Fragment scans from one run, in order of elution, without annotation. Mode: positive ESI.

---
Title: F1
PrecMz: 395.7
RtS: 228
m_z: [120.3, 161.4, 175.4, 219.6, 222.6, 232.6, 238.5, 239.5, 240.3, 252.3, 253.3, 254.3, 280.3, 281.3, 294.4, 296.4, 308.4, 309.4, 322.4, 336.4, 350.4, 362.4, 363.4, 377.6, 378.5, 379.4, 380.3, 381.3]
i: [8, 12, 10, 6, 7, 11, 81, 57, 10, 60, 35, 7, 5, 2, 3, 2, 7, 2, 4, 7, 4, 21, 7, 17, 9, 100, 50, 5]

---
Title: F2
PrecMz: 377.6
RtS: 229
m_z: [135.0, 160.9, 190.9, 212.2, 217.3, 221.0, 222.1, 223.1, 224.1, 229.9, 235.2, 236.1, 237.2, 238.0, 249.1, 250.1, 251.1, 263.3, 264.0, 277.2, 278.0, 278.5, 279.3, 295.0, 302.5, 305.1, 306.2, 321.4, 324.2, 333.4, 346.4, 350.2, 361.2, 362.2, 363.3, 374.6]
i: [8, 8, 9, 5, 8, 7, 62, 33, 8, 11, 42, 100, 44, 11, 21, 7, 23, 5, 12, 7, 15, 5, 13, 5, 5, 5, 6, 5, 14, 10, 12, 43, 42, 28, 6, 4]

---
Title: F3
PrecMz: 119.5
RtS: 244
m_z: [57.8, 58.8, 59.9, 72.9, 73.8, 100.9, 101.9]
i: [34, 100, 49, 3, 1, 4, 44]

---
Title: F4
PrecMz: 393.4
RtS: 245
m_z: [120.0, 134.0, 147.9, 161.0, 174.0, 175.0, 222.1, 226.0, 230.2, 232.2, 238.0, 239.1, 240.0, 252.1, 253.1, 266.0, 280.1, 281.1, 292.1, 293.2, 294.2, 295.2, 296.1, 306.2, 308.2, 320.2, 334.3, 336.3, 360.3, 361.2, 362.3, 375.2, 376.3, 377.2, 378.2, 379.3]
i: [6, 6, 6, 15, 5, 26, 7, 5, 15, 8, 41, 27, 6, 53, 22, 5, 6, 9, 7, 5, 7, 32, 7, 9, 5, 9, 8, 5, 11, 5, 11, 10, 6, 81, 33, 100]

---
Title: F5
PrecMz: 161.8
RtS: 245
m_z: [59.9, 84.0, 90.0, 98.0, 102.0, 102.9, 113.0, 114.9, 116.0, 118.1, 130.1, 131.0, 132.0, 132.9, 134.1, 142.5, 143.1, 143.9, 151.5]
i: [56, 45, 29, 1, 15, 57, 4, 29, 3, 2, 7, 1, 2, 54, 3, 1, 100, 80, 4]

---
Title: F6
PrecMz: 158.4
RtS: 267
m_z: [70.9, 72.9, 74.0, 75.0, 96.9, 97.9, 98.9, 99.9, 111.1, 112.0, 113.0, 114.0, 115.0, 130.9, 131.8]
i: [1, 2, 13, 6, 2, 2, 5, 1, 2, 19, 67, 100, 1, 2, 4]

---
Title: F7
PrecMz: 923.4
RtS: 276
m_z: [761.1, 764.2, 790.5, 802.3, 803.2, 806.5, 825.6, 833.3, 843.0, 849.3, 864.5, 875.7, 878.5, 890.0, 891.6, 896.6, 904.3, 905.4, 906.2]
i: [58, 5, 10, 5, 25, 15, 17, 17, 5, 13, 11, 8, 11, 5, 6, 16, 100, 57, 29]

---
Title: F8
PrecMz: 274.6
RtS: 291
m_z: [117.9, 139.9, 155.9, 156.9, 157.9, 181.0]
i: [11, 2, 93, 86, 100, 1]

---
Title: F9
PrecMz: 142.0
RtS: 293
m_z: [73.9, 74.9, 95.9, 97.0, 100.8, 125.0]
i: [6, 18, 6, 100, 16, 2]

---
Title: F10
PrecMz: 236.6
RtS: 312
m_z: [69.9, 110.0, 118.0, 118.9, 132.0, 132.9, 137.9, 148.9, 162.0, 163.0, 165.9, 167.0, 176.9, 190.0, 191.0, 192.0, 207.0, 208.2, 217.1, 218.1]
i: [1, 7, 100, 19, 5, 3, 2, 10, 8, 2, 15, 3, 2, 3, 2, 5, 9, 3, 3, 1]

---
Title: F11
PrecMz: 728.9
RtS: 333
m_z: [283.1, 284.2, 285.2, 301.4, 303.3, 319.2, 320.3, 385.2, 387.2, 401.2, 402.2, 409.3, 410.3, 411.2, 425.4, 484.5, 511.4, 519.4, 527.5, 528.5, 529.5, 547.1, 609.5, 610.4, 611.4, 684.5, 685.3, 686.4, 709.5, 711.6]
i: [4, 1, 1, 1, 2, 100, 4, 2, 2, 64, 5, 32, 6, 85, 2, 3, 2, 17, 27, 7, 74, 2, 36, 9, 74, 5, 19, 2, 5, 7]

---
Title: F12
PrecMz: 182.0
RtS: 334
m_z: [97.0, 109.0, 112.0, 118.9, 119.9, 122.0, 123.0, 136.0, 137.0, 138.0, 152.1, 154.0, 155.1, 160.6, 163.1, 164.0, 164.9, 168.1, 169.4, 173.1]
i: [2, 1, 3, 100, 6, 2, 3, 11, 15, 3, 2, 3, 3, 9, 4, 8, 49, 2, 7, 1]

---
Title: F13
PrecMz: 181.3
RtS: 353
m_z: [97.0, 112.1, 118.9, 120.0, 122.0, 125.0, 136.0, 136.9, 151.1, 153.0, 154.0, 155.0, 160.6, 163.1, 164.0, 169.4, 172.1]
i: [2, 2, 100, 2, 1, 2, 1, 18, 1, 2, 16, 6, 20, 10, 2, 6, 2]

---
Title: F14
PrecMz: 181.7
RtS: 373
m_z: [96.9, 100.1, 118.9, 120.0, 121.0, 122.0, 123.1, 136.1, 137.0, 138.0, 142.1, 151.9, 154.0, 155.1, 159.1, 159.6, 160.5, 163.2, 163.9, 164.9, 167.9, 169.4, 169.9, 172.9]
i: [4, 1, 100, 3, 2, 2, 1, 21, 14, 3, 2, 1, 3, 3, 1, 2, 6, 3, 5, 67, 4, 1, 5, 2]

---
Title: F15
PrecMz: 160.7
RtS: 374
m_z: [60.0, 74.0, 83.9, 90.0, 100.0, 101.0, 113.0, 113.9, 114.9, 116.0, 117.0, 118.0, 130.0, 132.0, 133.0, 139.3, 142.0, 142.9, 143.9, 151.5]
i: [6, 2, 11, 7, 4, 10, 11, 71, 16, 9, 4, 12, 5, 100, 16, 3, 7, 28, 15, 6]

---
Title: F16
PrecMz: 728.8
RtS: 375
m_z: [319.2, 320.1, 329.2, 335.3, 386.1, 401.2, 409.3, 410.4, 411.3, 484.3, 519.5, 527.5, 528.6, 529.5, 543.2, 548.1, 609.4, 610.4, 611.4, 683.2, 685.4, 686.3, 705.9, 711.5]
i: [100, 2, 2, 1, 2, 69, 17, 5, 81, 6, 33, 14, 3, 47, 1, 2, 33, 5, 63, 2, 20, 2, 1, 23]

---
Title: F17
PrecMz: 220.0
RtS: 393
m_z: [69.9, 78.9, 89.9, 91.0, 94.9, 101.9, 103.0, 116.8, 117.8, 119.0, 120.0, 121.1, 130.1, 132.0, 133.0, 135.0, 149.1, 159.0, 160.1, 161.0, 169.0, 173.1, 174.9, 175.6, 176.1, 187.3, 192.3, 198.4, 201.2, 202.1, 203.1, 203.9]
i: [3, 2, 7, 2, 5, 8, 3, 68, 52, 100, 3, 3, 5, 7, 21, 1, 8, 2, 15, 8, 6, 9, 18, 14, 53, 5, 2, 2, 12, 21, 5, 4]

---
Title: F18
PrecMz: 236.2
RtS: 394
m_z: [69.9, 109.9, 117.9, 118.9, 132.0, 137.9, 148.9, 162.0, 163.1, 165.9, 166.9, 189.9, 191.0, 207.0, 208.1, 217.0, 218.0]
i: [1, 9, 100, 6, 5, 3, 3, 10, 1, 20, 2, 4, 1, 12, 1, 3, 1]

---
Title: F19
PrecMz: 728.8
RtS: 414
m_z: [283.2, 319.3, 401.3, 402.3, 409.3, 410.2, 411.3, 453.0, 484.4, 519.5, 527.5, 528.5, 529.4, 609.5, 610.5, 611.4, 684.4, 685.4, 686.4, 691.1, 693.3, 709.6, 710.4, 711.4]
i: [1, 100, 68, 5, 23, 1, 89, 1, 1, 33, 21, 9, 57, 35, 5, 71, 11, 43, 14, 1, 2, 6, 12, 23]

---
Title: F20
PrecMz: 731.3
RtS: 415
m_z: [213.2, 245.9, 284.3, 319.3, 320.2, 388.1, 395.5, 401.3, 402.4, 411.3, 412.3, 413.3, 519.4, 520.4, 529.5, 530.5, 531.5, 532.4, 611.7, 612.5, 613.4, 614.4, 628.8, 687.5, 688.4, 712.5, 713.6]
i: [18, 2, 2, 76, 40, 21, 13, 60, 45, 36, 70, 22, 21, 43, 8, 38, 16, 3, 5, 100, 30, 5, 3, 79, 21, 34, 14]

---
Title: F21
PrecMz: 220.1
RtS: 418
m_z: [89.9, 101.8, 116.9, 117.9, 119.1, 119.9, 122.0, 123.9, 126.2, 132.9, 146.0, 147.0, 147.9, 149.9, 159.9, 160.9, 166.0, 172.1, 173.2, 176.0, 182.7, 187.9, 191.2, 192.0, 199.4, 201.0, 202.1, 211.7]
i: [6, 29, 42, 100, 54, 2, 5, 3, 1, 25, 1, 7, 7, 2, 1, 27, 1, 5, 11, 49, 1, 5, 8, 4, 16, 33, 18, 16]

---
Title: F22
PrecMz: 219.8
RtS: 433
m_z: [73.9, 85.9, 102.0, 107.1, 116.8, 117.9, 119.0, 120.1, 123.0, 124.0, 132.9, 135.3, 146.9, 148.0, 149.0, 155.0, 159.0, 159.9, 161.0, 163.0, 173.0, 176.1, 189.1, 190.0, 199.2, 201.1, 202.0, 203.2, 204.1, 205.9, 209.1]
i: [1, 2, 8, 3, 16, 100, 11, 1, 1, 1, 10, 3, 6, 3, 4, 1, 5, 8, 13, 2, 1, 27, 4, 1, 4, 12, 8, 7, 4, 2, 3]

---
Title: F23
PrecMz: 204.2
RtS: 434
m_z: [73.8, 74.9, 87.8, 97.9, 100.0, 112.9, 114.0, 116.0, 118.0, 119.1, 120.0, 124.9, 126.0, 140.0, 142.9, 144.0, 147.0, 149.0, 157.0, 158.0, 159.2, 161.1, 167.3, 172.2, 173.1, 174.1, 175.0, 183.0, 183.6, 185.0, 185.9, 187.0, 191.9, 192.4, 193.0, 195.1]
i: [61, 5, 3, 5, 19, 8, 10, 7, 26, 5, 4, 7, 7, 5, 37, 12, 7, 5, 6, 10, 5, 6, 4, 14, 8, 12, 3, 19, 6, 100, 36, 13, 84, 17, 5, 15]

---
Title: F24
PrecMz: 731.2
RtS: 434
m_z: [283.2, 284.3, 305.2, 319.2, 320.3, 329.3, 392.4, 401.2, 402.4, 411.2, 413.3, 425.3, 519.4, 529.3, 530.5, 531.5, 611.3, 612.3, 613.3, 686.4, 687.4, 688.5, 711.5, 712.4, 713.5]
i: [2, 2, 1, 87, 4, 1, 1, 53, 2, 77, 1, 2, 13, 84, 4, 2, 100, 7, 5, 17, 5, 7, 10, 2, 1]

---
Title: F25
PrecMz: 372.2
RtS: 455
m_z: [118.0, 224.0, 254.2, 255.0]
i: [23, 1, 100, 12]

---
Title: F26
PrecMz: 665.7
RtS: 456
m_z: [338.0, 423.1, 424.3, 465.1, 466.3, 467.3, 476.0, 476.8, 478.2, 480.1, 481.3, 493.1, 505.2, 507.3, 520.2, 521.3, 523.2, 524.3, 525.2, 532.3, 538.1, 539.2, 549.3, 550.3, 567.3, 590.2, 591.3, 603.3, 605.2, 606.3, 607.4, 619.3, 620.3, 647.3, 648.3, 649.3]
i: [11, 22, 6, 27, 8, 6, 6, 7, 8, 12, 6, 24, 8, 7, 9, 8, 100, 20, 6, 6, 20, 10, 7, 19, 19, 24, 9, 9, 82, 25, 7, 47, 17, 88, 27, 7]

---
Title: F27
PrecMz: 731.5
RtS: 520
m_z: [319.3, 320.3, 335.0, 388.2, 389.2, 395.3, 401.2, 402.3, 411.3, 412.3, 466.1, 519.4, 520.5, 529.6, 530.5, 550.5, 584.3, 599.4, 607.8, 611.4, 612.5, 613.5, 614.5, 623.4, 655.6, 674.3, 684.4, 687.5, 688.4, 696.5, 699.5, 712.4, 713.6, 714.3]
i: [100, 56, 11, 5, 11, 18, 42, 26, 34, 52, 3, 14, 39, 3, 77, 3, 3, 3, 4, 16, 85, 51, 13, 3, 3, 3, 6, 13, 9, 3, 7, 34, 34, 4]

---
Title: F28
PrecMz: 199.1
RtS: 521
m_z: [94.9, 137.9, 154.0, 155.0, 162.9, 179.9, 181.0, 182.0]
i: [2, 2, 100, 12, 1, 5, 11, 1]

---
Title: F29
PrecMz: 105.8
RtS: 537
m_z: [59.0, 59.9, 61.0, 86.9, 87.9, 96.0]
i: [6, 66, 10, 38, 100, 2]

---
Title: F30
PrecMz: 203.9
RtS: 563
m_z: [70.0, 73.9, 74.9, 86.0, 88.0, 100.0, 113.0, 114.0, 116.0, 118.0, 120.1, 124.9, 126.1, 129.1, 129.9, 132.0, 140.0, 142.9, 144.1, 157.1, 158.1, 161.1, 171.0, 172.1, 175.1, 183.0, 185.0, 186.0, 187.1, 192.0, 194.8]
i: [4, 100, 4, 4, 1, 4, 2, 2, 2, 3, 2, 3, 3, 2, 3, 2, 2, 18, 3, 5, 6, 2, 1, 3, 5, 3, 51, 33, 3, 7, 2]

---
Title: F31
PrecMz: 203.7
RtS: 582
m_z: [70.1, 73.8, 83.9, 85.9, 87.9, 98.0, 100.1, 112.9, 113.9, 115.9, 125.0, 126.1, 129.3, 132.0, 133.0, 141.0, 142.9, 143.5, 144.1, 147.0, 156.6, 157.1, 158.0, 159.1, 160.0, 161.1, 162.0, 171.1, 172.0, 173.1, 175.1, 185.0, 186.1, 187.0, 188.7, 194.1]
i: [2, 25, 3, 8, 4, 4, 6, 12, 4, 4, 3, 3, 2, 7, 2, 2, 79, 1, 4, 1, 1, 5, 9, 2, 2, 4, 2, 5, 4, 2, 4, 100, 26, 1, 2, 2]

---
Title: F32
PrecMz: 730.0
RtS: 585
m_z: [305.3, 319.2, 320.3, 340.2, 401.2, 402.3, 409.0, 410.3, 411.2, 412.4, 484.3, 519.3, 520.4, 527.4, 528.4, 529.3, 530.4, 544.6, 609.4, 610.4, 611.3, 612.4, 614.5, 615.8, 628.0, 685.5, 692.0, 696.6, 710.5, 711.4, 712.4, 713.4]
i: [3, 100, 20, 2, 67, 11, 2, 6, 93, 12, 5, 79, 9, 2, 4, 61, 10, 1, 2, 15, 72, 19, 2, 2, 2, 4, 2, 2, 4, 22, 8, 2]

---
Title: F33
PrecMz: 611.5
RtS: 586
m_z: [201.1, 392.4, 401.4, 410.4, 411.4, 549.9]
i: [31, 8, 41, 21, 100, 4]

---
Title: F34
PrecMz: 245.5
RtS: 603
m_z: [86.0, 100.1, 112.9, 118.0, 120.0, 121.1, 129.1, 130.0, 147.0, 156.0, 157.0, 158.0, 158.9, 163.1, 171.0, 175.1, 181.0, 182.1, 184.1, 185.1, 186.1, 187.0, 189.1, 199.9, 201.2, 202.1, 210.1, 215.2, 217.0, 218.0, 226.1, 227.0, 228.0, 229.1, 230.0, 236.1]
i: [7, 3, 3, 4, 19, 4, 8, 2, 2, 37, 5, 4, 3, 4, 5, 3, 100, 7, 3, 11, 5, 5, 3, 11, 4, 7, 2, 2, 59, 6, 3, 58, 39, 15, 2, 4]

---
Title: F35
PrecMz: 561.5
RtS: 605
m_z: [165.1, 166.1, 183.2, 201.1, 202.1, 219.2, 243.0, 244.1, 283.2, 284.2, 319.2, 320.2, 361.2, 362.3, 401.2, 402.3, 443.2, 444.2, 484.4, 543.3]
i: [4, 1, 5, 58, 6, 2, 79, 8, 1, 1, 100, 11, 53, 7, 22, 4, 77, 11, 1, 2]

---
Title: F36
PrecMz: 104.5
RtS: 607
m_z: [57.9, 59.8, 60.9, 85.9, 86.8, 87.9]
i: [7, 70, 3, 43, 100, 2]

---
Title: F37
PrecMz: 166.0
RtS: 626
m_z: [74.0, 74.8, 94.9, 119.9, 120.9, 122.0, 123.0, 124.0, 137.1, 147.0, 148.0, 149.0, 153.9]
i: [1, 8, 5, 100, 58, 4, 2, 2, 2, 5, 4, 11, 1]

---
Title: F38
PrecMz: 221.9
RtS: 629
m_z: [85.9, 104.0, 117.0, 118.0, 134.1, 136.1, 161.0, 162.1, 163.0, 174.9, 176.1, 177.1, 178.1, 194.5, 199.2, 200.5, 203.0, 204.1, 205.1]
i: [1, 100, 9, 17, 1, 6, 1, 7, 37, 5, 6, 30, 19, 1, 1, 5, 56, 24, 15]

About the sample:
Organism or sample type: Streptomyces coelicolor
Mass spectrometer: LTQ FT
Preparation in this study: nanoDESI-MS directly from colonies on agar; polar and non-polar extraction solvents; LTQ FT instrument.
This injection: time: day 4; treatment: HYM signaling metabolite
Study: Streptomyces coelicolor vs. bacterial signaling molecules
